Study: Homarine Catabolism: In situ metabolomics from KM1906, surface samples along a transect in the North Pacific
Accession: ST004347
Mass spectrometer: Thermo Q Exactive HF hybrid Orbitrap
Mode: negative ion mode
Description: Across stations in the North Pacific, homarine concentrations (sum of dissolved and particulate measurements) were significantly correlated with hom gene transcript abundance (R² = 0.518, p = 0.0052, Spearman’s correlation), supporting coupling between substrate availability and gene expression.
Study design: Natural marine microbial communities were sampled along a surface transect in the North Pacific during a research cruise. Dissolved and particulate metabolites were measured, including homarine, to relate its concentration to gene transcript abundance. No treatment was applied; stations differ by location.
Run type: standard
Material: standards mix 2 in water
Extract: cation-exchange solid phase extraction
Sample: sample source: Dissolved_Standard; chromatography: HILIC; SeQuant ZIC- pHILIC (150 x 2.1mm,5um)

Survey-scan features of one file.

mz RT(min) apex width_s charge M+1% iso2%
420.843 17.60 1.9e5 11 - - -
226.875 17.60 1.5e5 45 - - -
378.844 17.60 1.5e5 17 - - -
244.900 17.60 1.3e5 12 - - -
500.773 17.60 1.0e5 6 - - -
348.903 17.60 1.0e5 9 - - -
298.859 17.60 7.6e4 6 - - -
299.259 17.60 7.2e4 9 - - -
270.926 17.61 2.0e5 14 - - -
295.264 17.61 8.6e4 23 - - -
384.835 17.61 8.5e4 60 - - -
283.630 17.61 7.1e4 102 - - -
135.035 17.61 5.2e4 15 - - -
221.009 17.63 1.0e5 20 - - -
388.832 17.63 9.5e4 38 - - -
311.169 17.63 8.1e4 42 - - -
154.959 17.63 7.8e4 87 - - -
185.082 17.63 6.5e4 28 - - -
113.060 17.63 5.2e4 19 - - -
387.833 17.64 1.1e5 12 - - -
151.039 17.64 7.0e4 29 - - -
99.044 17.66 8.7e4 15 - - -
130.094 17.66 6.7e4 48 - - -
394.974 17.67 2.1e5 45 - - -
239.871 17.67 7.1e4 24 - - -
102.063 17.67 6.0e4 11 - - -
249.977 17.67 5.6e4 5 - - -
396.970 17.69 1.2e5 26 - - -
212.971 17.69 9.0e4 14 - - -
159.102 17.70 1.0e5 38 - - -
257.212 17.70 8.1e4 33 - - -
163.024 17.70 6.3e4 9 - - -
237.124 17.70 6.0e4 8 - - -
150.066 17.72 2.6e5 6 - - -
65.997 17.72 2.1e5 6 - - -
114.019 17.72 1.5e5 12 - - -
242.873 17.72 7.8e4 97 - - -
127.050 17.72 6.5e4 14 - - -
205.072 17.72 5.3e4 23 - - -
115.003 17.74 2.5e5 54 - - -
